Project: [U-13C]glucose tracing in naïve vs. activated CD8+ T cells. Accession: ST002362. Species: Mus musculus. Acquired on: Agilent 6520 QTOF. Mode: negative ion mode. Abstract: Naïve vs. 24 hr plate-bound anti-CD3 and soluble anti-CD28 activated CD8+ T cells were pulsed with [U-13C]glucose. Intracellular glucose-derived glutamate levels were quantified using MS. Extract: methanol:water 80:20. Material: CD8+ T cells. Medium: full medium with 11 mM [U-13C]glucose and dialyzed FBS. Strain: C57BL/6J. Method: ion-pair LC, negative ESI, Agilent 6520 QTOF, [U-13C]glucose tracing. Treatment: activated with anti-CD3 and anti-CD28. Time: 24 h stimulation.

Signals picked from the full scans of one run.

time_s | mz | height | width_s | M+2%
111 | 319.002 | 5.7e3 | 2 | -
111 | 383.010 | 5.4e3 | 2 | -
111 | 379.010 | 5.0e3 | 2 | -
111 | 315.012 | 1.7e4 | 1 | -
111 | 359.005 | 8.4e3 | 2 | -
111 | 351.007 | 8.3e3 | 2 | -
111 | 275.001 | 7.3e3 | 1 | -
111 | 391.011 | 6.9e3 | 1 | -
111 | 323.003 | 6.5e3 | 2 | -
111 | 377.007 | 6.3e3 | 1 | -
111 | 399.011 | 6.2e3 | 1 | 107
111 | 419.009 | 6.2e3 | 2 | -
111 | 337.003 | 6.1e3 | 2 | -
111 | 441.016 | 5.8e3 | 1 | -
111 | 413.020 | 5.6e3 | 1 | -
111 | 405.012 | 5.6e3 | 2 | -
111 | 495.022 | 5.6e3 | 1 | 69
111 | 331.010 | 5.5e3 | 1 | -
111 | 449.015 | 5.4e3 | 1 | -
111 | 355.004 | 5.4e3 | 2 | -
111 | 417.012 | 5.3e3 | 2 | -
111 | 353.005 | 5.2e3 | 2 | -
111 | 631.001 | 5.2e3 | 1 | -
111 | 465.017 | 5.2e3 | 2 | -
111 | 545.022 | 5.2e3 | 1 | -
111 | 459.021 | 5.1e3 | 1 | -
111 | 403.011 | 5.0e3 | 2 | -
111 | 371.010 | 5.0e3 | 2 | -
111 | 429.016 | 5.0e3 | 2 | -
111 | 115.004 | 3.4e4 | 1 | -
111 | 118.018 | 1.2e4 | 1 | -
111 | 190.053 | 8.6e3 | 1 | -
111 | 463.027 | 8.5e3 | 1 | -
111 | 327.000 | 8.3e3 | 2 | -
111 | 341.008 | 7.6e3 | 2 | -
111 | 267.010 | 6.8e3 | 1 | -
111 | 381.012 | 6.6e3 | 2 | -
111 | 317.008 | 6.3e3 | 2 | -
111 | 304.999 | 6.3e3 | 1 | -
111 | 285.004 | 6.3e3 | 1 | -
111 | 335.004 | 6.3e3 | 1 | -
111 | 287.002 | 5.7e3 | 1 | -
111 | 228.999 | 5.7e3 | 1 | -
111 | 71.013 | 5.6e3 | 1 | -
111 | 513.026 | 5.5e3 | 1 | 74
111 | 92.034 | 5.4e3 | 1 | -
111 | 345.004 | 5.4e3 | 2 | -
111 | 329.003 | 5.3e3 | 2 | -
111 | 262.999 | 5.2e3 | 2 | -
111 | 473.293 | 2.5e5 | 1 | 6
111 | 293.184 | 1.4e5 | 1 | 6
111 | 307.200 | 7.1e4 | 1 | -
111 | 395.267 | 6.1e4 | 1 | -
111 | 117.018 | 5.2e4 | 1 | -
111 | 381.250 | 4.5e4 | 1 | 8
111 | 409.283 | 4.4e4 | 1 | -
111 | 337.211 | 3.7e4 | 1 | -
111 | 489.288 | 3.6e4 | 1 | -
111 | 321.216 | 2.9e4 | 1 | -
111 | 351.227 | 2.7e4 | 1 | -
111 | 423.296 | 2.5e4 | 1 | -
111 | 459.303 | 2.3e4 | 1 | -
111 | 119.024 | 1.6e4 | 1 | -
111 | 165.020 | 1.5e4 | 3 | -
111 | 367.232 | 1.5e4 | 1 | -
111 | 335.231 | 1.4e4 | 1 | -
111 | 479.363 | 1.4e4 | 1 | -
111 | 307.117 | 1.4e4 | 1 | -
111 | 276.998 | 1.2e4 | 1 | -
111 | 437.311 | 1.2e4 | 1 | -
111 | 454.120 | 1.1e4 | 1 | -
111 | 309.004 | 1.1e4 | 1 | -
111 | 259.004 | 8.1e3 | 1 | -
111 | 291.008 | 8.0e3 | 2 | -
111 | 181.005 | 7.6e3 | 1 | -
111 | 294.994 | 7.6e3 | 2 | -
111 | 493.377 | 7.3e3 | 1 | -
111 | 431.014 | 6.5e3 | 2 | -
111 | 120.029 | 6.2e3 | 1 | -
111 | 143.035 | 5.9e3 | 1 | -
111 | 73.026 | 5.1e3 | 1 | -
111 | 389.222 | 5.0e3 | 1 | -
111 | 131.034 | 5.0e3 | 1 | -
112 | 265.152 | 1.8e5 | 1 | 6
112 | 279.167 | 3.1e4 | 1 | -
112 | 353.213 | 2.1e4 | 1 | 36
112 | 226.998 | 1.8e4 | 1 | -
112 | 323.197 | 1.0e4 | 1 | -
112 | 425.274 | 8.8e3 | 1 | -
112 | 339.206 | 1.9e5 | 1 | 6
112 | 309.180 | 3.6e4 | 1 | -
112 | 194.991 | 2.8e4 | 1 | -
112 | 130.994 | 1.6e4 | 1 | -
112 | 325.190 | 3.0e5 | 1 | 7
112 | 187.009 | 1.6e4 | 1 | -
112 | 270.029 | 8.4e3 | 1 | -
112 | 311.174 | 2.7e5 | 1 | 6
112 | 162.983 | 1.5e4 | 1 | -
113 | 297.157 | 8.4e4 | 1 | 7
113 | 118.993 | 1.3e4 | 1 | -
113 | 134.963 | 8.6e3 | 1 | -
113 | 103.004 | 6.0e3 | 2 | -
113 | 283.115 | 2.3e4 | 2 | -
113 | 129.019 | 2.2e4 | 1 | -
113 | 303.203 | 5.3e3 | 1 | -
113 | 275.172 | 1.5e4 | 2 | 9
116 | 68.995 | 2.5e5 | 6 | -
116 | 226.981 | 2.6e4 | 4 | -
116 | 112.986 | 1.0e6 | 6 | -
119 | 115.003 | 2.0e4 | 1 | -
119 | 216.985 | 5.6e3 | 2 | -
120 | 100.961 | 2.5e4 | 1 | -
120 | 304.080 | 1.2e4 | 2 | 8
121 | 139.007 | 1.7e4 | 2 | -
121 | 267.093 | 8.0e3 | 2 | -
122 | 269.134 | 9.7e3 | 5 | -
123 | 119.036 | 5.2e3 | 6 | -
123 | 207.013 | 5.1e3 | 2 | -
124 | 193.063 | 3.1e4 | 1 | -
124 | 190.053 | 1.0e4 | 1 | -
124 | 192.064 | 1.1e4 | 1 | -
125 | 218.105 | 1.2e5 | 5 | 2
125 | 117.011 | 2.2e4 | 1 | -
125 | 118.014 | 1.4e4 | 1 | -
125 | 254.082 | 8.7e3 | 3 | -
125 | 145.013 | 5.3e3 | 11 | -
125 | 115.003 | 4.6e4 | 1 | -
125 | 71.013 | 6.2e3 | 1 | -
125 | 188.040 | 2.5e4 | 2 | -
128 | 311.172 | 5.8e3 | 3 | -
131 | 332.101 | 6.2e3 | 16 | -
132 | 113.078 | 3.3e4 | 2 | -
133 | 226.985 | 5.9e3 | 6 | -
136 | 61.987 | 6.4e3 | 20 | -
138 | 281.102 | 8.6e3 | 20 | -
163 | 248.975 | 5.5e3 | 25 | -
165 | 117.019 | 8.6e3 | 14 | -
203 | 296.988 | 7.0e3 | 84 | -
206 | 149.995 | 1.4e4 | 101 | 2
210 | 100.933 | 1.9e4 | 24 | -
210 | 144.923 | 7.6e3 | 24 | -
211 | 194.992 | 7.1e3 | 19 | -
213 | 145.013 | 2.8e4 | 23 | -
213 | 101.023 | 9.0e3 | 23 | -
213 | 148.026 | 5.0e3 | 23 | -
224 | 133.050 | 1.3e4 | 16 | -
227 | 113.078 | 3.7e4 | 4 | -
227 | 332.101 | 5.0e3 | 8 | -
227 | 218.105 | 5.9e4 | 9 | 2
227 | 339.205 | 1.9e4 | 4 | 7
227 | 226.991 | 9.6e3 | 29 | -
228 | 325.189 | 4.0e4 | 3 | 7
229 | 311.173 | 3.5e4 | 3 | 7
229 | 297.157 | 9.7e3 | 4 | -
230 | 307.116 | 1.4e4 | 8 | -
233 | 454.118 | 9.6e3 | 2 | 16
234 | 165.019 | 5.4e3 | 8 | -
236 | 128.035 | 6.9e5 | 7 | 2
236 | 257.080 | 4.5e4 | 5 | 5
236 | 192.069 | 7.3e3 | 8 | -
236 | 246.068 | 5.1e3 | 6 | -
237 | 175.027 | 5.4e3 | 6 | -
237 | 247.065 | 1.8e4 | 5 | -
238 | 100.957 | 7.4e3 | 6 | -
238 | 269.134 | 6.2e3 | 3 | -
238 | 160.062 | 5.6e3 | 5 | -
239 | 162.068 | 9.7e3 | 5 | -
239 | 119.034 | 7.8e3 | 30 | -
240 | 149.036 | 8.1e3 | 12 | -
241 | 147.029 | 3.7e4 | 11 | -
242 | 447.141 | 5.5e3 | 5 | -
243 | 61.988 | 9.5e3 | 13 | -
243 | 236.060 | 5.7e3 | 9 | -
244 | 133.015 | 2.0e5 | 16 | -
244 | 137.028 | 2.5e4 | 16 | -
244 | 233.050 | 1.4e4 | 9 | -
244 | 235.056 | 8.4e3 | 9 | -
244 | 148.052 | 5.5e3 | 8 | -
244 | 135.021 | 9.6e4 | 16 | -
244 | 136.025 | 6.0e4 | 16 | -
245 | 115.003 | 1.4e4 | 16 | -
245 | 117.011 | 6.5e3 | 18 | -
248 | 279.039 | 8.1e3 | 13 | -
248 | 280.043 | 5.2e3 | 14 | -
250 | 371.065 | 8.1e3 | 2 | -
254 | 277.033 | 1.5e4 | 13 | -
254 | 275.026 | 1.4e4 | 13 | -
254 | 278.037 | 1.2e4 | 13 | -
254 | 276.032 | 7.3e3 | 13 | -
255 | 188.041 | 5.1e3 | 1 | -
259 | 178.027 | 1.4e4 | 2 | -
259 | 130.023 | 1.4e4 | 3 | -
259 | 132.030 | 7.9e3 | 3 | -
259 | 177.024 | 2.3e4 | 3 | -
259 | 176.021 | 1.1e4 | 2 | -
259 | 173.010 | 1.0e4 | 3 | -
259 | 175.017 | 4.5e4 | 3 | -
259 | 179.031 | 6.1e3 | 3 | -
261 | 353.055 | 4.8e4 | 2 | 8
261 | 447.143 | 1.4e4 | 2 | 7
261 | 174.041 | 7.0e3 | 3 | -
262 | 134.017 | 1.1e4 | 5 | -
262 | 128.012 | 9.9e3 | 3 | -
264 | 68.995 | 8.1e4 | 60 | -
265 | 273.131 | 2.3e4 | 7 | -
266 | 112.986 | 3.3e5 | 60 | -
267 | 113.988 | 7.9e3 | 44 | -
277 | 128.010 | 1.6e4 | 10 | -
280 | 568.362 | 2.4e4 | 3 | -
280 | 569.363 | 1.0e4 | 4 | -
281 | 566.346 | 1.6e4 | 3 | -
283 | 557.386 | 6.0e3 | 3 | -
283 | 540.331 | 4.3e4 | 3 | 8
283 | 543.341 | 1.2e4 | 3 | 12
283 | 553.372 | 5.5e3 | 3 | -
283 | 555.379 | 7.2e3 | 3 | -
284 | 189.078 | 5.0e3 | 5 | -
285 | 480.309 | 1.1e4 | 3 | -
285 | 568.362 | 2.2e4 | 2 | 12
286 | 478.294 | 6.3e3 | 2 | -
286 | 481.307 | 6.0e3 | 3 | -
286 | 566.346 | 1.4e4 | 2 | -
288 | 555.379 | 6.5e3 | 2 | -
288 | 540.331 | 3.9e4 | 2 | 8
288 | 543.341 | 1.2e4 | 2 | 11
289 | 557.386 | 5.4e3 | 2 | -
289 | 220.092 | 5.2e3 | 5 | -
289 | 175.024 | 2.0e4 | 5 | -
292 | 966.000 | 5.8e3 | 10 | -
292 | 149.045 | 8.9e3 | 7 | -
295 | 284.055 | 5.4e3 | 6 | -
296 | 296.090 | 5.6e3 | 6 | -
297 | 243.062 | 5.8e3 | 6 | -
297 | 249.081 | 1.0e4 | 6 | -
297 | 295.087 | 5.3e3 | 6 | -
297 | 248.078 | 3.0e4 | 6 | -
297 | 294.084 | 1.3e4 | 6 | -
298 | 250.085 | 1.2e4 | 6 | -
298 | 251.088 | 5.8e3 | 6 | -
298 | 191.019 | 4.3e4 | 11 | -
299 | 196.036 | 4.3e4 | 12 | -
299 | 192.022 | 1.3e4 | 10 | -
299 | 193.026 | 1.5e5 | 11 | -
299 | 197.039 | 1.8e4 | 12 | -
299 | 195.033 | 7.4e4 | 11 | -
300 | 135.030 | 1.0e4 | 5 | -
300 | 136.033 | 5.1e3 | 6 | -
304 | 113.990 | 6.2e3 | 18 | -
304 | 175.033 | 6.0e3 | 4 | -
309 | 139.043 | 7.1e3 | 9 | -
312 | 1033.988 | 7.4e3 | 18 | -
312 | 289.067 | 7.8e3 | 5 | 9
314 | 151.026 | 6.6e3 | 4 | -
315 | 157.036 | 1.5e4 | 4 | -
316 | 130.087 | 2.2e4 | 2 | -
316 | 966.001 | 5.0e3 | 15 | -
318 | 206.102 | 7.2e3 | 2 | -
318 | 146.082 | 5.3e3 | 2 | -
320 | 164.072 | 6.4e3 | 2 | -
321 | 124.991 | 2.6e4 | 2 | 7
326 | 622.300 | 1.2e4 | 2 | -
326 | 619.293 | 6.1e3 | 3 | -
326 | 622.312 | 1.1e4 | 1 | -
326 | 619.302 | 6.3e3 | 1 | -
329 | 162.839 | 6.7e3 | 8 | -
329 | 160.842 | 6.5e3 | 6 | -
330 | 599.320 | 9.7e3 | 3 | -
330 | 616.377 | 5.2e3 | 3 | -
330 | 602.329 | 1.7e4 | 3 | 28
330 | 955.972 | 1.1e4 | 5 | -
330 | 622.300 | 8.3e3 | 2 | -
332 | 179.056 | 9.5e3 | 6 | -
334 | 197.809 | 1.5e4 | 12 | -
334 | 195.812 | 1.3e4 | 12 | -
334 | 199.806 | 7.1e3 | 12 | -
334 | 955.998 | 1.0e4 | 5 | -
340 | 184.833 | 1.5e4 | 9 | -
341 | 560.499 | 9.4e3 | 8 | -
341 | 856.240 | 7.3e3 | 7 | -
341 | 256.771 | 2.3e4 | 9 | -
341 | 478.575 | 7.2e3 | 8 | -
341 | 1227.913 | 6.1e3 | 6 | -
341 | 776.313 | 6.0e3 | 7 | -
341 | 1229.912 | 5.5e3 | 6 | -
341 | 330.706 | 2.3e4 | 9 | -
341 | 408.635 | 1.8e4 | 8 | -
341 | 558.502 | 1.7e4 | 7 | -
341 | 554.508 | 1.5e4 | 7 | -
341 | 486.565 | 8.0e3 | 8 | -
341 | 852.245 | 5.8e3 | 7 | -
341 | 552.510 | 5.3e3 | 7 | -
341 | 334.700 | 3.5e4 | 9 | -
341 | 112.896 | 3.1e4 | 10 | -
341 | 556.505 | 2.1e4 | 7 | -
341 | 780.308 | 1.7e4 | 7 | 84
341 | 706.372 | 1.5e4 | 7 | -
341 | 336.698 | 1.5e4 | 9 | -
341 | 778.310 | 1.3e4 | 7 | -
341 | 708.370 | 1.2e4 | 7 | -
341 | 784.303 | 9.0e3 | 6 | -
341 | 404.640 | 7.6e3 | 9 | -
341 | 710.368 | 6.2e3 | 7 | -
342 | 108.902 | 2.1e5 | 10 | -
342 | 332.703 | 4.3e4 | 8 | -
342 | 258.768 | 3.5e4 | 9 | -
342 | 406.638 | 1.8e4 | 8 | -
342 | 632.438 | 1.6e4 | 7 | -
342 | 854.243 | 8.2e3 | 7 | -
342 | 702.377 | 7.5e3 | 7 | -
342 | 262.763 | 6.6e3 | 9 | -
342 | 930.176 | 6.3e3 | 6 | 81
342 | 1010.105 | 5.6e3 | 6 | -
342 | 110.899 | 1.6e5 | 10 | -
342 | 482.570 | 2.4e4 | 7 | -
342 | 260.765 | 2.1e4 | 9 | -
342 | 480.573 | 1.9e4 | 8 | -
342 | 1004.111 | 1.8e4 | 6 | -
342 | 630.440 | 1.6e4 | 7 | -
342 | 484.567 | 1.6e4 | 8 | -
342 | 1006.108 | 1.6e4 | 6 | -
342 | 1002.113 | 1.6e4 | 7 | -
342 | 704.375 | 1.4e4 | 7 | -
342 | 182.836 | 1.3e4 | 9 | -
342 | 1008.106 | 1.1e4 | 6 | -
342 | 410.632 | 1.1e4 | 8 | -
342 | 628.442 | 1.0e4 | 7 | -
342 | 634.435 | 1.0e4 | 7 | -
342 | 1000.115 | 8.8e3 | 6 | -
342 | 1225.917 | 5.9e3 | 6 | -
342 | 858.239 | 5.7e3 | 6 | 57
342 | 928.178 | 5.6e3 | 6 | -
342 | 186.831 | 6.3e3 | 9 | -
344 | 955.998 | 5.6e3 | 4 | -
347 | 118.931 | 1.1e4 | 3 | -
347 | 1002.112 | 8.7e3 | 2 | -
347 | 782.304 | 7.9e3 | 2 | -
348 | 1004.109 | 1.0e4 | 1 | -
348 | 780.307 | 9.5e3 | 2 | -
348 | 706.372 | 8.8e3 | 2 | -
348 | 704.374 | 7.5e3 | 2 | -
348 | 778.309 | 7.4e3 | 2 | -
348 | 634.433 | 6.1e3 | 2 | -
348 | 856.239 | 5.0e3 | 2 | -
348 | 332.703 | 3.0e4 | 2 | -
348 | 334.700 | 2.4e4 | 2 | -
348 | 260.765 | 1.4e4 | 3 | -
348 | 480.572 | 1.3e4 | 2 | -
348 | 556.504 | 1.3e4 | 2 | -
348 | 408.635 | 1.2e4 | 2 | -
348 | 558.502 | 1.0e4 | 2 | -
348 | 484.567 | 9.9e3 | 2 | -
348 | 632.437 | 9.5e3 | 2 | -
348 | 630.439 | 9.5e3 | 2 | -
348 | 554.507 | 9.1e3 | 2 | -
348 | 708.368 | 6.6e3 | 2 | -
348 | 628.442 | 6.1e3 | 2 | -
348 | 560.500 | 5.8e3 | 2 | -
348 | 486.564 | 5.3e3 | 2 | -
348 | 258.768 | 2.5e4 | 2 | -
348 | 330.705 | 1.6e4 | 2 | -
348 | 256.771 | 1.6e4 | 2 | -
348 | 336.697 | 1.1e4 | 2 | -
348 | 410.632 | 6.5e3 | 2 | -
348 | 404.640 | 5.3e3 | 2 | -
354 | 197.807 | 1.0e4 | 6 | -
355 | 195.810 | 8.4e3 | 7 | -
355 | 199.804 | 5.0e3 | 6 | -
355 | 68.996 | 3.5e4 | 8 | -
355 | 162.839 | 9.6e3 | 5 | -
355 | 160.841 | 8.6e3 | 6 | -
356 | 112.986 | 1.5e5 | 8 | -
356 | 215.033 | 7.1e3 | 3 | -
359 | 738.481 | 7.6e3 | 5 | -
359 | 440.688 | 7.5e3 | 5 | -
360 | 616.567 | 9.7e3 | 5 | -
360 | 910.365 | 5.5e3 | 5 | -
360 | 734.486 | 7.4e3 | 5 | -
360 | 562.601 | 1.7e4 | 5 | -
360 | 386.723 | 1.7e4 | 5 | -
360 | 736.483 | 1.1e4 | 5 | -
360 | 1028.283 | 7.9e3 | 5 | -
360 | 448.677 | 6.3e3 | 5 | -
360 | 648.545 | 5.7e3 | 5 | -
361 | 444.683 | 2.4e4 | 5 | -
361 | 618.565 | 1.9e4 | 5 | 96
361 | 208.847 | 1.8e4 | 6 | -
361 | 500.646 | 1.8e4 | 5 | -
361 | 384.726 | 1.7e4 | 5 | -
361 | 678.522 | 1.5e4 | 5 | -
361 | 622.560 | 1.1e4 | 5 | -
361 | 330.759 | 9.7e3 | 5 | -
361 | 1030.281 | 7.9e3 | 5 | 60
361 | 382.728 | 7.3e3 | 5 | -
361 | 682.522 | 5.3e3 | 5 | -
361 | 268.805 | 7.3e4 | 5 | -
361 | 270.802 | 4.6e4 | 5 | -
361 | 266.808 | 4.5e4 | 5 | -
361 | 150.887 | 2.9e4 | 6 | -
361 | 326.765 | 2.8e4 | 5 | -
361 | 152.884 | 2.8e4 | 6 | -
